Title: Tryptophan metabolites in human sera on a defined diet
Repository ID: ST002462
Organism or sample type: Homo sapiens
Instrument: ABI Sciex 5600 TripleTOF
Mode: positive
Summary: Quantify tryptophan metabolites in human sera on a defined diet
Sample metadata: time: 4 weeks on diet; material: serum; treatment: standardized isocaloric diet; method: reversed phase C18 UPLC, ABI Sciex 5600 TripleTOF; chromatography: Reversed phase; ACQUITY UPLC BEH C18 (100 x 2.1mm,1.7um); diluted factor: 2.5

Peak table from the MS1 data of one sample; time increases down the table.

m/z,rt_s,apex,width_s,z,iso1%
200.093,288,7.2e1,37,-,-
245.162,290,3.2e2,14,-,-
69.998,290,1.7e2,55,-,-
104.079,290,7.0e1,34,-,-
253.134,292,4.2e2,18,-,-
195.121,292,2.9e2,23,-,-
141.082,292,2.2e2,16,-,-
384.345,292,2.0e2,25,-,-
197.106,292,2.0e2,23,-,-
193.140,292,1.9e2,30,-,-
279.121,292,1.8e2,25,-,-
132.077,292,1.8e2,39,-,-
196.933,292,1.7e2,9,-,-
383.341,292,1.7e2,21,-,-
195.139,292,1.4e2,11,-,-
158.018,292,1.3e2,32,-,-
167.121,292,1.3e2,21,-,-
371.356,292,1.3e2,18,-,-
188.089,292,1.2e2,21,-,-
243.911,292,1.1e2,25,-,-
223.119,292,1.0e2,21,-,-
179.091,292,1.0e2,28,-,-
162.011,292,1.0e2,12,-,-
113.044,292,1.0e2,18,-,-
281.081,292,7.8e1,37,-,-
213.945,292,7.4e1,28,-,-
175.132,292,7.2e1,25,-,-
177.965,292,6.2e1,11,-,-
87.050,292,5.1e1,44,-,-
102.063,292,4.7e1,11,-,-
129.079,295,3.8e2,9,-,-
91.061,295,2.9e2,11,-,-
190.108,295,2.5e2,11,-,-
84.050,295,2.2e2,9,-,-
56.968,295,1.9e2,74,-,-
74.942,295,3.9e1,23,-,-
81.022,297,8.1e1,16,-,-
177.072,297,8.0e1,30,-,-
135.056,297,7.8e1,28,-,-
114.065,297,7.2e1,32,-,-
99.956,297,6.0e1,16,-,-
209.100,299,6.3e2,7,-,-
169.102,299,3.7e2,14,-,-
123.091,299,2.1e2,11,-,-
137.075,299,1.1e2,39,-,-
127.085,299,6.3e1,18,-,-
139.088,301,2.0e2,16,-,-
225.984,304,1.0e2,30,-,-
155.018,304,8.4e1,60,-,-
101.068,306,2.0e2,18,-,-
111.053,306,2.0e2,16,-,-
129.065,306,1.9e2,25,-,-
181.105,306,1.1e2,44,-,-
172.008,306,6.8e1,30,-,-
218.950,306,6.7e1,16,-,-
223.931,306,6.4e1,51,-,-
349.224,308,6.5e2,14,-,-
166.103,308,3.9e2,16,-,-
465.497,308,2.1e2,12,-,-
279.189,308,9.8e1,11,-,-
239.263,308,6.6e1,21,-,-
194.095,311,7.7e2,7,-,-
215.147,311,5.9e2,23,-,-
153.142,311,1.0e2,57,-,-
223.121,311,1.0e2,18,-,-
283.206,311,7.5e1,23,-,-
241.909,311,7.0e1,25,-,-
191.124,311,5.8e1,28,-,-
109.075,311,5.1e1,21,-,-
227.156,313,6.6e1,25,-,-
93.076,313,6.0e1,28,-,-
190.069,315,2.9e2,9,-,-
243.149,315,2.1e2,25,-,-
234.117,315,1.4e2,16,-,-
300.176,315,9.8e1,25,-,-
163.091,315,8.5e1,21,-,-
83.055,315,8.4e1,41,-,-
102.963,315,7.5e1,28,-,-
184.904,315,6.6e1,39,-,-
207.122,315,6.2e1,14,-,-
133.040,315,6.0e1,46,-,-
183.120,318,6.6e2,11,-,-
195.932,318,5.5e2,32,-,-
353.356,318,3.9e2,28,1,37
194.135,318,3.7e2,25,-,-
190.953,318,3.2e2,32,-,-
126.972,318,3.1e2,32,-,-
371.145,318,3.0e2,34,-,-
220.135,318,3.0e2,41,-,-
225.137,318,2.8e2,16,-,-
371.361,318,2.4e2,25,-,-
187.079,318,2.0e2,11,-,-
155.096,318,2.0e2,16,-,-
119.097,318,2.0e2,11,-,-
165.108,318,1.7e2,14,-,-
151.126,318,1.5e2,9,-,-
351.343,318,1.5e2,16,-,-
175.994,318,1.4e2,39,-,-
103.963,318,1.2e2,21,-,-
115.062,318,1.1e2,16,-,-
186.168,318,1.1e2,25,-,-
179.124,318,1.1e2,113,-,-
221.176,318,1.1e2,25,-,-
171.165,318,1.1e2,28,-,-
193.937,318,9.9e1,7,-,-
143.949,318,9.7e1,39,-,-
221.139,318,9.7e1,51,-,-
132.975,318,9.3e1,21,-,-
253.208,318,9.3e1,25,-,-
217.883,318,9.0e1,18,-,-
104.079,318,8.9e1,32,-,-
107.059,318,8.0e1,23,-,-
161.112,318,7.4e1,39,-,-
143.096,318,5.5e1,14,-,-
99.958,320,9.1e1,16,-,-
137.071,320,7.6e1,18,-,-
158.133,320,7.0e1,23,-,-
146.073,320,6.8e1,25,-,-
124.976,322,7.2e2,41,-,-
141.104,322,5.9e2,9,-,-
151.091,322,4.9e2,9,-,-
220.204,322,3.2e2,9,-,-
283.149,322,3.1e2,21,-,-
267.209,322,2.8e2,11,-,-
358.243,322,2.8e2,16,-,-
258.916,322,2.7e2,14,-,-
185.136,322,2.5e2,16,-,-
174.095,322,2.2e2,14,-,-
97.962,322,2.2e2,32,-,-
196.933,322,2.0e2,16,-,-
143.050,322,2.0e2,23,-,-
101.972,322,2.0e2,21,-,-
152.084,322,1.8e2,16,-,-
131.941,322,1.7e2,23,-,-
111.973,322,1.6e2,23,-,-
87.950,322,1.5e2,21,-,-
100.083,322,1.5e2,34,-,-
228.151,322,1.4e2,18,-,-
198.099,322,1.3e2,23,-,-
355.111,322,1.3e2,11,-,-
116.081,322,1.0e2,30,-,-
255.257,322,9.7e1,25,-,-
136.125,322,9.2e1,62,-,-
124.050,322,8.1e1,51,-,-
151.934,322,7.5e1,16,-,-
133.114,322,5.6e1,18,-,-
114.101,324,6.9e2,9,-,-
95.093,324,5.3e2,7,-,-
182.098,324,3.6e2,9,-,-
145.063,324,2.5e2,14,-,-
105.079,324,2.4e2,14,-,-
160.112,324,2.2e2,14,-,-
132.114,324,2.1e2,16,-,-
86.103,324,1.9e2,18,-,-
81.076,324,1.9e2,16,-,-
172.150,324,1.4e2,39,-,-
215.994,324,8.2e1,16,-,-
133.940,324,6.3e1,25,-,-
70.070,324,5.5e1,21,-,-
177.965,324,3.6e1,28,-,-
171.116,327,6.4e2,9,-,-
127.050,327,2.0e2,25,-,-
211.120,327,1.9e2,16,-,-
147.126,327,1.5e2,25,-,-
140.000,327,1.3e2,23,-,-
183.124,327,1.1e2,32,-,-
195.142,327,9.5e1,14,-,-
174.074,327,9.0e1,16,-,-
150.040,327,5.8e1,34,-,-
123.127,327,5.0e1,32,-,-
199.126,329,9.2e1,21,-,-
79.005,329,5.1e1,46,-,-
203.074,331,2.2e2,62,-,-
196.113,331,2.0e2,11,-,-
303.172,331,1.3e2,16,-,-
150.141,331,1.1e2,37,-,-
101.949,331,1.0e2,32,-,-
111.053,331,9.8e1,14,-,-
154.101,331,9.1e1,48,-,-
341.135,331,9.0e1,28,-,-
235.122,331,8.6e1,18,-,-
91.511,331,7.6e1,46,-,-
107.094,334,6.0e2,7,-,-
123.091,334,5.4e2,9,-,-
79.060,334,1.6e2,7,-,-
355.151,334,1.3e2,30,-,-
100.120,334,6.3e1,25,-,-
205.108,336,2.8e2,9,-,-
383.338,336,1.5e2,32,-,-
305.195,336,1.3e2,23,-,-
209.968,336,1.3e2,14,-,-
149.073,336,1.0e2,16,-,-
185.110,336,9.4e1,14,-,-
243.196,338,3.1e2,9,-,-
125.071,341,4.8e1,28,-,-
169.103,343,5.1e2,9,-,-
213.135,343,2.4e2,37,-,-
55.013,343,2.1e2,14,-,-
153.070,343,1.7e2,14,-,-
351.343,343,9.3e1,14,-,-
191.087,343,8.9e1,23,-,-
223.929,343,5.9e1,14,-,-
154.983,343,5.4e1,18,-,-
192.085,343,4.5e1,28,-,-
352.353,345,7.5e2,48,-,-
123.066,345,3.0e2,9,-,-
241.279,345,2.7e2,21,-,-
259.182,345,2.4e2,14,-,-
138.067,345,2.3e2,14,-,-
98.991,345,2.2e2,25,-,-
110.970,345,2.0e2,9,-,-
303.919,345,1.8e2,16,-,-
177.108,345,1.6e2,9,-,-
144.078,345,1.6e2,21,-,-
237.137,345,1.5e2,23,-,-
94.072,345,1.4e2,16,-,-
108.053,345,1.4e2,21,-,-
132.015,345,1.4e2,9,-,-
225.133,345,1.3e2,16,-,-
371.354,345,1.2e2,32,-,-
172.008,345,1.1e2,14,-,-
128.080,345,9.3e1,44,-,-
142.100,345,9.3e1,18,-,-
127.085,345,9.2e1,12,-,-
218.951,345,7.3e1,32,-,-
155.017,345,7.1e1,53,-,-
125.978,345,6.4e1,41,-,-
155.084,345,6.1e1,12,-,-
225.937,345,5.6e1,16,-,-
139.124,347,1.9e2,16,-,-
121.111,347,7.7e1,39,-,-
82.020,347,4.8e1,16,-,-
151.090,352,5.5e2,14,-,-
123.091,352,3.2e2,9,-,-
95.093,352,2.8e2,25,-,-
181.102,352,2.7e2,16,-,-
72.942,352,2.4e2,74,-,-
55.937,352,2.4e2,85,-,-
71.934,352,2.3e2,25,-,-
115.950,352,8.3e1,129,-,-
391.328,354,7.7e2,14,1,30
113.973,354,6.9e2,16,-,-
141.972,354,6.0e2,21,-,-
149.037,354,5.7e2,14,-,-
225.280,354,5.1e2,11,-,-
128.963,354,4.9e2,18,-,-
311.239,354,4.6e2,7,-,-
335.164,354,4.6e2,30,-,-
84.966,354,4.4e2,14,-,-
205.108,354,4.3e2,16,-,-
156.981,354,4.3e2,14,-,-
313.180,354,3.8e2,16,-,-
94.973,354,3.5e2,18,-,-
100.965,354,3.2e2,16,-,-
126.066,354,3.2e2,11,-,-
172.996,354,3.1e2,11,-,-
141.001,354,2.8e2,21,-,-
413.316,354,2.8e2,11,-,-
143.093,354,2.6e2,16,-,-
266.168,354,2.5e2,11,-,-
167.933,354,2.5e2,14,-,-
131.980,354,2.5e2,9,-,-
90.515,354,2.4e2,25,-,-
128.982,354,2.3e2,32,-,-
217.886,354,2.3e2,7,-,-
191.126,354,2.3e2,23,-,-
383.340,354,2.3e2,16,-,-
272.068,354,2.2e2,11,-,-
130.097,354,2.1e2,18,-,-
140.081,354,2.1e2,14,-,-
367.341,354,1.9e2,37,-,-
327.116,354,1.8e2,18,-,-
161.028,354,1.7e2,53,-,-
117.969,354,1.7e2,71,-,-
116.984,354,1.7e2,18,-,-
132.013,354,1.7e2,14,-,-
135.056,354,1.6e2,11,-,-
262.885,354,1.6e2,30,-,-
98.069,354,1.5e2,16,-,-
372.142,354,1.5e2,21,-,-
102.021,354,1.5e2,16,-,-
104.017,354,1.4e2,32,-,-
137.073,354,1.4e2,16,-,-
158.134,354,1.2e2,16,-,-
146.072,354,1.2e2,16,-,-
105.079,354,1.2e2,25,-,-
111.972,354,1.1e2,16,-,-
196.934,354,1.1e2,16,-,-
178.141,354,1.0e2,44,-,-
305.191,354,1.0e2,30,-,-
156.120,354,9.9e1,32,-,-
100.941,354,9.8e1,11,-,-
271.293,354,9.6e1,39,-,-
198.097,354,8.2e1,14,-,-
163.957,354,7.5e1,30,-,-
129.983,354,6.7e1,18,-,-
101.067,354,5.9e1,37,-,-
83.946,354,5.4e1,62,-,-
333.227,357,3.6e2,16,-,-
145.063,357,1.9e2,28,-,-
235.194,357,1.8e2,16,-,-
267.151,357,1.6e2,11,-,-
165.107,357,1.2e2,18,-,-
175.994,357,8.8e1,46,-,-
158.096,357,7.6e1,44,-,-
253.134,357,7.3e1,21,-,-
133.942,357,7.0e1,57,-,-
170.137,357,6.0e1,16,-,-
166.103,359,3.7e2,11,-,-
157.101,359,3.2e2,9,-,-
197.100,359,2.9e2,11,-,-
283.146,359,2.0e2,11,-,-
234.119,359,1.4e2,46,-,-
193.105,359,1.3e2,30,-,-
185.134,359,1.2e2,18,-,-
121.075,359,9.1e1,16,-,-
96.053,359,8.0e1,51,-,-
149.073,359,7.7e1,18,-,-
163.092,359,6.3e1,16,-,-
182.100,359,6.1e1,30,-,-
158.168,359,5.9e1,23,-,-
418.244,361,6.3e2,18,-,-
271.082,361,2.7e2,16,-,-
111.090,361,2.3e2,14,-,-
261.157,361,1.4e2,32,-,-
279.190,361,1.2e2,25,-,-
255.258,361,1.2e2,12,-,-
200.093,361,1.1e2,11,-,-
131.131,361,1.0e2,28,-,-
224.093,361,8.5e1,16,-,-
171.097,361,7.5e1,21,-,-
329.188,361,4.6e1,21,-,-
67.059,364,3.9e2,9,-,-
137.109,364,3.3e2,11,-,-
119.095,364,3.0e2,14,-,-
91.061,364,2.0e2,32,-,-
127.123,364,1.8e2,12,-,-
217.214,364,1.7e2,9,-,-
243.149,364,1.6e2,16,-,-
347.209,364,1.5e2,14,-,-
81.076,364,1.4e2,16,-,-
97.072,364,1.0e2,37,-,-
95.056,364,5.2e1,37,-,-
289.184,370,5.3e2,21,-,-
125.072,370,4.5e2,16,-,-
133.041,370,1.0e2,30,-,-
174.099,370,9.4e1,16,-,-
275.918,370,8.3e1,9,-,-
257.205,370,7.7e1,21,-,-
172.011,370,5.3e1,23,-,-
178.104,373,3.3e2,9,-,-
218.046,373,3.0e2,14,-,-
188.034,373,8.0e1,28,-,-
150.106,373,7.8e1,11,-,-
82.020,373,6.3e1,34,-,-
154.100,373,5.8e1,25,-,-
69.016,373,5.6e1,30,-,-
79.061,373,4.0e1,18,-,-
174.131,373,3.5e1,18,-,-
171.118,375,3.0e2,28,-,-
139.089,375,2.9e2,11,-,-
107.095,375,1.1e2,18,-,-
153.070,375,9.7e1,23,-,-
358.247,375,6.0e1,16,-,-
377.257,377,2.5e2,11,-,-
155.098,377,1.1e2,18,-,-
151.089,377,1.0e2,25,-,-
175.136,377,9.1e1,23,-,-
85.001,377,6.0e1,48,-,-
147.058,377,5.0e1,18,-,-
226.133,377,4.7e1,18,-,-
303.213,380,3.0e2,21,-,-
199.117,380,1.6e2,18,-,-
141.080,380,1.2e2,21,-,-
109.075,380,9.0e1,23,-,-
207.120,380,7.3e1,9,-,-
132.976,380,5.1e1,9,-,-
153.038,382,5.8e2,14,-,-
239.114,382,4.5e2,21,-,-
252.184,382,4.1e2,9,-,-
175.052,382,3.7e2,9,-,-
226.041,382,1.4e2,9,-,-
113.070,382,9.7e1,46,-,-
221.177,382,6.6e1,18,-,-
85.948,382,6.5e1,80,-,-
130.076,387,3.3e2,28,-,-
179.124,387,3.1e2,14,-,-
151.126,387,3.1e2,16,-,-
55.011,387,2.4e2,16,-,-
161.111,387,1.1e2,28,-,-
70.996,387,8.8e1,16,-,-
138.069,387,7.5e1,23,-,-
68.999,387,7.1e1,37,-,-
209.102,387,7.0e1,23,-,-
131.961,387,5.3e1,14,-,-
75.951,387,4.9e1,69,-,-
241.168,391,6.0e2,14,-,-
153.106,391,4.2e2,12,-,-
135.129,391,7.7e1,80,-,-
225.984,391,6.8e1,18,-,-
